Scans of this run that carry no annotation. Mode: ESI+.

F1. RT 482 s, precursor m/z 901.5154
strong (>30%): 211.1335 255.1605 401.2170 402.2205 445.2437 483.2951 901.5182
medium (5-30%): 173.0788 217.1082 229.1419 230.1462 317.1985 339.1821 439.2746 446.2491 457.2809 484.3022 573.2907 629.3525 630.3525 673.3833 801.4320

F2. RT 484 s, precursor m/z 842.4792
strong (>30%): 211.1320 229.1434 361.1171 457.2798 479.2217
medium (5-30%): 269.0928 309.2785 311.2958 317.1296 329.2307 339.1774 347.2422 353.1500 369.1820 439.2694 453.2300 454.2388 458.2827 480.2231 589.2483 597.3155 707.3530

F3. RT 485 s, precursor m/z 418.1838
strong (>30%): 191.1422 418.1842
medium (5-30%): 192.1450 240.0813 269.0800
weak (<5%): 176.1130 199.0395 220.9981 224.0913 225.0389 239.1808 268.0778 279.1222 283.2665 285.1661 305.1890 319.2257 323.9929 343.6539 357.2176 371.2435 397.2303

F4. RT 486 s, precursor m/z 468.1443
strong (>30%): 364.0816 468.1460
medium (5-30%): 223.1099 260.0183 286.0347 287.1451 312.0497 365.0829 366.0736 390.0967
weak (<5%): 197.1012 209.0961 221.0946 262.0197 270.0430 287.0366 288.1447 300.1518 311.2917 367.0831 368.3477 391.1142

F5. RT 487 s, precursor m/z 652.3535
strong (>30%): 225.1277 268.1096 307.2626 330.1505 350.1812 434.2096 548.2885 549.2919
medium (5-30%): 211.1245 225.1067 283.2693 284.2690 308.2635 319.1412 331.1712 345.1604 349.2104 351.1899 423.2000 449.1950 467.2051 625.3324

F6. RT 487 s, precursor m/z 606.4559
strong (>30%): 307.2639
medium (5-30%): 181.1138 199.0891 251.1792 259.2425 280.1724 283.2599 284.2705 307.3509 308.2634 309.0379 311.2924 312.2957 316.1528 337.2036 442.2830 468.2485 537.3997 553.2543 575.3138 591.2614 591.5338

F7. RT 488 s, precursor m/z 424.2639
strong (>30%): 251.1430
medium (5-30%): 179.1177 184.0862 185.2059 199.1563 215.0623 217.1177 224.1188 225.1248 226.1331 252.1422 283.2702 301.1528 302.1632 311.1507 321.2080 329.1902 330.2081 397.2294 404.2989 422.3593 422.3810

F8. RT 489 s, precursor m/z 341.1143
strong (>30%): 259.0364
medium (5-30%): 175.1358 226.0570 227.0574 260.0402 261.0349
weak (<5%): 206.0996 228.0518 261.2170 265.0738

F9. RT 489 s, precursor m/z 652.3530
strong (>30%): 307.2625 350.1817 353.0174 541.1730 548.2855 597.2363
medium (5-30%): 205.1550 244.9655 268.1112 300.2936 308.2740 330.1465 331.1544 345.1098 362.1479 429.2179 466.2177 543.1859 549.2964 598.2493 646.5684 652.3536

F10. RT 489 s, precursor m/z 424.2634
strong (>30%): 251.1427
medium (5-30%): 223.1117 252.1478 301.1606 302.1596 329.1863 330.1906
weak (<5%): 193.0740 202.0905 223.0553 224.1195 225.1383 232.0995 253.1479 422.3795

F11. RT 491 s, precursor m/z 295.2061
strong (>30%): 214.2153
medium (5-30%): 181.0979 199.1445 209.0941 214.0700 215.2236 217.1619 225.1200 235.0765 239.1811 295.2099
weak (<5%): 199.0731 216.8667 223.1055 290.3293

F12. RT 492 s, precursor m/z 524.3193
strong (>30%): 184.0797
medium (5-30%): 185.0841 191.1453 235.1465 238.1085 283.2598 285.1899 334.1848 346.2182 374.2137 524.3179
weak (<5%): 183.1204 186.0869 209.0973 225.0469 232.1007 235.0737 303.2225 320.1622 335.1274 445.1806 477.3018

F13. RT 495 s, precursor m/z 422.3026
strong (>30%): 404.2920 422.3015
medium (5-30%): 171.1393 251.1408 252.1393 364.0765 405.2902 406.2923
weak (<5%): 203.1609 207.0903 208.1047 237.1290 252.0484 266.1338 283.2751 330.1077 359.1313 361.1871 393.1794 397.2248 419.2651 420.3626

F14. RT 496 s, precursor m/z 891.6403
strong (>30%): 283.2613 382.3106
medium (5-30%): 191.1423 284.2658 343.2063 383.3130
weak (<5%): 192.1525 238.2281 310.2711 324.1444 367.2881 384.3210 422.2940 464.1987 510.3297 511.3419 512.3526 576.4957 764.9609 777.3769 856.5445 873.6159

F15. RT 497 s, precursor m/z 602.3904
strong (>30%): 229.1398 239.1412 309.2801 413.2164 414.2250 585.3688 586.3622
medium (5-30%): 173.1307 199.0913 237.1337 265.2494 281.0247 290.0867 307.2692 311.2965 415.0046 431.2313 432.2262 481.3655 529.2045 572.4086 587.3585

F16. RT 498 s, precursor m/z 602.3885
strong (>30%): 239.1441 413.2176 414.2159 585.3610 586.3721
medium (5-30%): 191.1050 211.1307 222.0182 234.9751 241.1297 303.1859 309.2745 397.1896 404.1107 406.2099 415.2167 418.2700 431.2326 437.2230 439.1741 586.2115 587.3837

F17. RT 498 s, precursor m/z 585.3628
strong (>30%): 211.1330 280.1650 413.2158
medium (5-30%): 182.0812 193.1189 207.1430 220.1236 229.1366 234.1572 243.0873 245.1315 361.2515 372.1113 387.1307 388.2290 414.2250 457.3532 507.2780 507.3495 525.3024 582.3395 582.8645

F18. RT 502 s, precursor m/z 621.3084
strong (>30%): 621.3094
medium (5-30%): 433.1574 565.2487
weak (<5%): 228.0713 235.1201 253.1348 277.1707 297.0328 305.1480 310.1799 353.1811 361.1945 377.0945 434.1641 475.9972 493.2364 513.1833 540.0203 566.2468 566.3077 567.2477 618.3383

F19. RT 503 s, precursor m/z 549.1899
strong (>30%): 228.0704 377.0416 395.0551
medium (5-30%): 167.9990 169.0157 184.0417 209.0421 224.0290 229.0769 306.2854 309.2792 312.0320 332.1064 337.1855 378.0536 379.0463 396.0573 397.0494 455.1685 520.1873 545.4325 546.3515

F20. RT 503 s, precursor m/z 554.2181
strong (>30%): 191.1433 387.2346 554.2197
medium (5-30%): 192.1544 225.0988 228.0671 237.1200 239.1436 286.0337 364.0759 373.2160 404.1136 405.1195 450.1462 463.1020 477.1756
weak (<5%): 195.0931 225.1294 365.0791 366.0884 380.0368 389.2360

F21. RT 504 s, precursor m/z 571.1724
strong (>30%): 404.1878 571.1738
medium (5-30%): 197.0705 232.0421 234.1539 368.3463 378.0486 399.0280 405.1912 569.5245
weak (<5%): 185.1325 198.0031 236.9802 241.0764 277.0641 377.0414 400.0343 402.2571 406.1790 425.1807 538.2982 569.3392

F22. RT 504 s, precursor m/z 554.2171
strong (>30%): 191.1426
medium (5-30%): 185.0510 191.0765 192.0075 192.1509 198.9532 239.1449 258.1745 259.1720 261.2216 315.0527 325.1546 364.0854 366.0695 368.2165 387.2373 404.1062 450.1662 477.1823 482.3434 552.3329 554.2198

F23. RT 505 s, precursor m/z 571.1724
strong (>30%): 404.1878 571.1725
medium (5-30%): 234.1490 244.0117 368.3498 377.0408 378.0429 399.0279 400.0232
weak (<5%): 177.0967 216.1395 235.2398 244.1351 313.1487 355.1060 355.2393 369.3494 406.1893 409.6613 455.3305 569.3242 569.5272

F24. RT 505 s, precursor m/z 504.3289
strong (>30%): 332.1806 444.3089 504.3346
medium (5-30%): 190.1216 191.1087 206.1208 216.1008 218.1147 232.1333 236.1311 254.1398 278.1241 283.1996 303.1626 334.1913 336.1512 340.3127 364.0942 388.2414 392.2062 445.3104 448.2754

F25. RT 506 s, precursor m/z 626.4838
strong (>30%): 283.2625
medium (5-30%): 217.1603 239.1492 265.1126 282.2419 282.9739 283.1797 284.2651 287.1852 293.0833 310.2528 311.3029 312.2962 345.2227 397.2016 459.2476 461.2426 477.2805 522.3168 571.1763 606.3845 624.4152

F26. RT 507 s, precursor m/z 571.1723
strong (>30%): 571.1728
medium (5-30%): 331.2148 377.0443 399.0252 400.0266 404.1851 405.1877 569.5316
weak (<5%): 232.0369 244.0073 245.0202 295.1869 313.2057 317.2422 318.2480 331.2989 332.3006 368.3595 378.0459 401.0145 406.1826 569.2993

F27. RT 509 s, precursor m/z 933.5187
strong (>30%): 933.5182
weak (<5%): 211.1354 310.1385 311.3195 375.2854 439.2755 481.1428 486.3271 519.2573 522.1029 547.3767 549.4489 572.1777 586.3175 660.2875 796.4312 800.5372 823.3610 859.5198 892.0623 931.5312 931.6182

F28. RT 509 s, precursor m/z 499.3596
strong (>30%): 499.3590
medium (5-30%): 335.2199
weak (<5%): 188.0421 191.0892 208.0926 247.2059 247.2305 273.1848 277.1387 293.2057 306.1663 331.3066 333.1946 336.2162 343.1997 344.2105 348.2477 363.0790 372.8022 386.3759 395.0629 496.2486

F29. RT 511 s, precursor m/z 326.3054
strong (>30%): 326.3017
medium (5-30%): 209.1103 284.2590 284.3196

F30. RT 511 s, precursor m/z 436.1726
strong (>30%): 332.1098 358.1282 436.1716
medium (5-30%): 179.0866 191.0816 208.0950 223.0536 223.1086 224.1165 254.0638 255.0726 301.1660 302.1589 333.1079 334.1160 356.1826 359.1319
weak (<5%): 212.0733 250.1453 271.1569 342.1165 343.7162

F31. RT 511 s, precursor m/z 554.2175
strong (>30%): 239.1430
medium (5-30%): 240.1469 285.0119 299.0579 355.0695 498.1477 554.2171
weak (<5%): 223.0642 225.0438 225.0951 227.0317 267.0005 268.9812 281.0517 286.0123 300.0562 303.0171 316.0844 356.0717 356.1091 357.0711 357.1175

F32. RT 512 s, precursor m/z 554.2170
strong (>30%): 239.1438
medium (5-30%): 223.0650 224.0644 225.0418 226.0443 240.1463 266.9969 285.0059 299.0612 355.0689 356.0703 498.1541 554.2157
weak (<5%): 227.0175 268.9768 300.0588 303.0135 311.2982 316.0836 356.1106 357.0725 387.2375

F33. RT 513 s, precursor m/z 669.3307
strong (>30%): 369.1805 557.2094 613.2694 614.2744
medium (5-30%): 181.0331 278.1367 283.1116 283.2613 299.1941 301.1551 310.0713 313.1177 323.1694 370.1808 375.2808 402.1367 417.2937 501.1431 502.1381 558.2087 615.2568 636.3729

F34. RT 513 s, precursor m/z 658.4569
strong (>30%): 658.4546
weak (<5%): 175.1114 182.0123 208.0930 228.2270 232.1023 250.1672 310.2810 311.2852 312.2965 317.0743 323.1442 346.1909 360.0659 407.1578 568.6302 571.7957 593.4036 595.3036 598.3336 620.4710 656.9201

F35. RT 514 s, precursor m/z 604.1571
strong (>30%): 299.0327 309.2768 339.2191 437.1699 438.1763
medium (5-30%): 169.9917 228.0874 256.1670 271.1999 302.1576 321.2048 328.0907 355.1077 357.2259 380.0990 381.1252 403.2017 405.1924 436.9687 439.1773 481.2493 507.2680

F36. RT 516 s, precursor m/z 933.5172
strong (>30%): 933.5201
weak (<5%): 211.1361 298.3054 340.1843 343.1990 345.0136 401.2668 427.3241 439.2632 451.1931 458.2787 462.0246 496.3314 506.2289 507.2194 508.2322 563.5287 580.1172 662.4200 685.4319 759.9709 792.4387

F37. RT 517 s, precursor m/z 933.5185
strong (>30%): 933.5196
weak (<5%): 213.1424 216.1246 254.8174 311.2598 337.2108 345.0457 366.2082 370.1712 399.2968 429.2261 591.2474 604.4112 606.3568 609.3147 629.2816 677.3694 690.3890 693.5731 781.9849 804.0794 815.3903

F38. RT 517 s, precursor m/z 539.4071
strong (>30%): 539.4055
medium (5-30%): 521.3940 522.3957
weak (<5%): 175.1491 190.1202 203.1269 240.0871 266.2088 283.0511 288.0123 299.0664 318.2648 319.2047 347.3029 358.1748 417.2698 422.4374 453.2082 463.3567 519.3749 520.3890 537.3698

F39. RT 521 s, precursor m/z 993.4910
strong (>30%): 935.5321 936.5327
medium (5-30%): 937.5388
weak (<5%): 938.5487 993.4826

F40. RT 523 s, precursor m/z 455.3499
strong (>30%): 437.3351 455.3449
medium (5-30%): 191.1380 191.1905 195.1194 200.1664 211.1338 223.1309 223.2057 227.1784 230.0061 232.1315 240.0891 258.1876 262.2390 275.0949 291.2371 295.2378 329.2371 438.3334 452.3371 453.3520

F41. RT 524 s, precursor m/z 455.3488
strong (>30%): 455.3447
medium (5-30%): 193.1396 224.0672 225.1635 232.1181 233.1935 255.2112 275.1665 289.2164 290.2088 320.8294 341.3024 355.2830 371.1144 371.1841 372.2962 380.8646 390.2849 419.3844 437.3406 437.3789 439.3419

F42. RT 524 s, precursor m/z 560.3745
strong (>30%): 173.1332
medium (5-30%): 174.1406 179.0725 185.1339 187.1542 196.0917 240.1502 241.0802 241.2111 249.1106 255.2108 259.1401 261.1490 274.1841 278.1823 279.1762 323.1413 375.0779 390.3037 398.0750 424.1858 500.3392

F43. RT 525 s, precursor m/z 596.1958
strong (>30%): 191.1438 446.0943 540.1320 596.1949
medium (5-30%): 192.1462 383.2209 447.0938 448.0879 541.1315
weak (<5%): 175.1118 177.0929 226.0124 239.1454 267.1355 297.2783 311.2911 313.1318 323.2200 384.2426 390.0244 406.0612 542.1234

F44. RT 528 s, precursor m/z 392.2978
strong (>30%): 195.1208 293.1910
medium (5-30%): 181.1045 191.0891 209.0974 211.1188 211.1901 231.2094 249.1669 252.1700 263.1799 267.1520 275.1874 276.1326 280.1308 290.9825 294.1976 305.2157 309.1926 323.2359 361.3307 390.4224

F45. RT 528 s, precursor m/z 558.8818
strong (>30%): 311.2931
medium (5-30%): 201.1652 207.0218 236.1168 254.2421 255.2070 267.2070 284.1651 312.2994 333.1872 342.2609 357.0706 358.0769 368.2036 375.0937 377.2087 404.3805 459.2319 465.2339 541.4647 541.8597 543.3474

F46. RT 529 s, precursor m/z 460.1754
strong (>30%): 209.1325 237.1269 356.1136
medium (5-30%): 215.1417 222.1058 238.1281 239.1360 293.1935 294.1905 357.1151 404.1113 460.1778
weak (<5%): 207.0779 222.1616 223.1197 235.1160 279.1778 300.0531 300.2229 358.1109 383.3163 408.3724

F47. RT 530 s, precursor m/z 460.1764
strong (>30%): 209.1341 237.1282 293.1911 356.1160
medium (5-30%): 195.0857 201.1227 204.0788 217.1501 222.1041 223.1101 238.1304 268.0811 279.1802 307.1545 312.2034 324.1914 328.0752 357.1143 362.3459 402.0961 404.1082 460.1801

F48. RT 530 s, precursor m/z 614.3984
strong (>30%): 239.1411 295.2062 343.2078 399.2669
medium (5-30%): 177.0553 184.0777 191.1423 233.1142 240.1470 271.1622 292.1079 296.2382 344.2068 385.2070 400.2720 447.2649 448.1367 515.1945 579.3585 580.3621 595.3528 611.3760

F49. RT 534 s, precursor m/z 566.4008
strong (>30%): 191.1416 239.1448 351.2712 399.2677
medium (5-30%): 192.1449 197.0930 233.1467 234.1529 239.2367 240.1464 241.1501 265.1624 267.1814 282.2807 295.2097 310.3131 321.1310 359.0643 382.3274 400.2698 401.2469 415.2895

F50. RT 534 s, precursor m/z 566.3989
strong (>30%): 191.1446 239.1417 399.2646 400.2744
medium (5-30%): 179.0847 218.1700 246.1466 251.1470 255.1720 263.0464 276.1230 295.2016 295.2269 303.1340 312.2339 327.1749 345.1787 351.2680 401.2486 461.3336 529.3643 563.5297

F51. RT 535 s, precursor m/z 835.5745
strong (>30%): 835.5707
weak (<5%): 311.2939 312.2930 321.2393 322.2777 336.1499 356.2826 356.3195 407.1728 546.2941 573.4709 575.4979 577.4968 585.1668 619.4438 722.3799 749.8741 814.4971 832.4711 833.4379 833.4887 833.5548

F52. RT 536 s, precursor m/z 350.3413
strong (>30%): 178.1791 233.2219 350.3458
medium (5-30%): 166.9838 177.1625 195.1046 195.1817 205.0184 212.2000 217.1527 231.1725 234.2293 248.8376 268.2643 270.2729 279.2356 295.2798 310.1214 330.2203 332.3030 345.1922 347.2559

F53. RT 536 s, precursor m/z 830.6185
strong (>30%): 311.2939
medium (5-30%): 185.0841 263.1519 312.2969 313.2775 357.1857 413.2187 642.3533 643.3648 813.5167 814.5042 819.9916 827.5829 830.6101
weak (<5%): 191.1377 221.1375 225.1636 256.9501 265.1224 317.1716 399.3285 513.3601

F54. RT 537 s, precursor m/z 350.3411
strong (>30%): 350.3445
medium (5-30%): 167.9981 181.1581 182.1586 198.1824 202.0708 233.2195 263.1112 268.2667 281.0889 290.2113 297.1179 308.2816 332.2062 332.3284
weak (<5%): 184.1720 184.2049 212.2410 226.2501 232.0340 331.2438 332.1465

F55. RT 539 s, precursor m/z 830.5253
strong (>30%): 641.3541 813.4963 814.4982
medium (5-30%): 211.1321 229.1438 311.2970 413.2181 414.2169 457.2792 642.3580 643.3555 659.3591 815.5099
weak (<5%): 184.0746 230.1502 312.2986 339.1809 357.1831 560.2968 585.3584 660.3591 689.6478

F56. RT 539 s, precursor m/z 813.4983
strong (>30%): 184.0751 575.4973 641.3458 642.3558 813.5023
medium (5-30%): 185.0812 211.1302 285.1701 303.1719 339.1845 414.2244 440.2812 453.3871 455.0880 457.2812 461.4070 463.2986 577.5088 735.4870 809.4650 809.9851 811.4202

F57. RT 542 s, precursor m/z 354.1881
strong (>30%): 228.0472 354.1885
medium (5-30%): 229.0497 268.0761 269.0871
weak (<5%): 169.9902 200.0567 224.0946 225.1787 230.0357 231.0515 231.0962 255.0686 255.2096 270.0821 283.1009 294.0624 301.0885 311.1324 317.2028 335.1029 352.1540

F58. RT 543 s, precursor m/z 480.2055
strong (>30%): 295.2077 313.2192
medium (5-30%): 183.1235 193.1099 197.1381 209.1318 221.1326 225.1304 267.2113 279.2312 296.2116 314.2224 338.2122 391.2147 392.2212 478.2960
weak (<5%): 171.1189 211.1139 211.1495 261.2321 295.3222 398.2162

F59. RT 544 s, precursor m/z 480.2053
strong (>30%): 295.2100 313.2182
medium (5-30%): 181.1090 205.0828 209.1530 211.1175 229.1235 239.1418 267.2275 279.2311 296.2122 314.2255 338.2119 340.2278 391.2132 398.2131 461.2519
weak (<5%): 222.0914 359.0433 392.2235 431.7823 477.4481

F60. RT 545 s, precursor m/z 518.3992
strong (>30%): 191.1431 247.2033 295.2059
medium (5-30%): 217.1941 239.1441 241.1200 248.2063 251.0469 252.0461 296.2083 297.2037 311.2934 352.2761 377.1904
weak (<5%): 177.1264 186.1111 240.1431 249.2253 286.2597 297.1905 351.2450 377.0927

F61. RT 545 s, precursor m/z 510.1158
strong (>30%): 176.1436 310.1512 343.1281
medium (5-30%): 200.0492 222.1025 227.0666 228.0710 250.0573 252.0653 253.0747 258.0128 261.0500 277.0608 283.0396 284.0428 285.0484 301.1630 342.2011 344.1278 381.2714 386.3428 415.1022

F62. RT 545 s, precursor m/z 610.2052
strong (>30%): 311.2946 317.1133 425.2109 443.2211 444.2225
medium (5-30%): 213.0495 276.2318 283.1259 284.1319 290.1932 299.0648 308.2028 309.2087 312.2964 318.1174 319.1216 355.0645 445.2183 547.2645 607.2825 607.3696 608.2960

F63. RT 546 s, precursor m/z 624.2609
strong (>30%): 266.1402 355.0722 359.0279
medium (5-30%): 173.1031 223.0693 224.0638 225.0422 237.1331 246.1129 248.1251 262.0515 266.9975 273.1996 281.0518 282.2734 285.0045 285.0798 299.0610 338.3388 371.0969 481.4180 622.0312

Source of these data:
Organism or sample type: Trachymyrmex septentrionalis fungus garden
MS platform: maXis
Study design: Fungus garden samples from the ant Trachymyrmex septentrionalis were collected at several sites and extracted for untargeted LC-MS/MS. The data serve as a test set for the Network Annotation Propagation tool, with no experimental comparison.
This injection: material: fungus garden; method: C18 reversed phase, ESI, maXis Q-TOF; extract: dichloromethane/methanol
Title: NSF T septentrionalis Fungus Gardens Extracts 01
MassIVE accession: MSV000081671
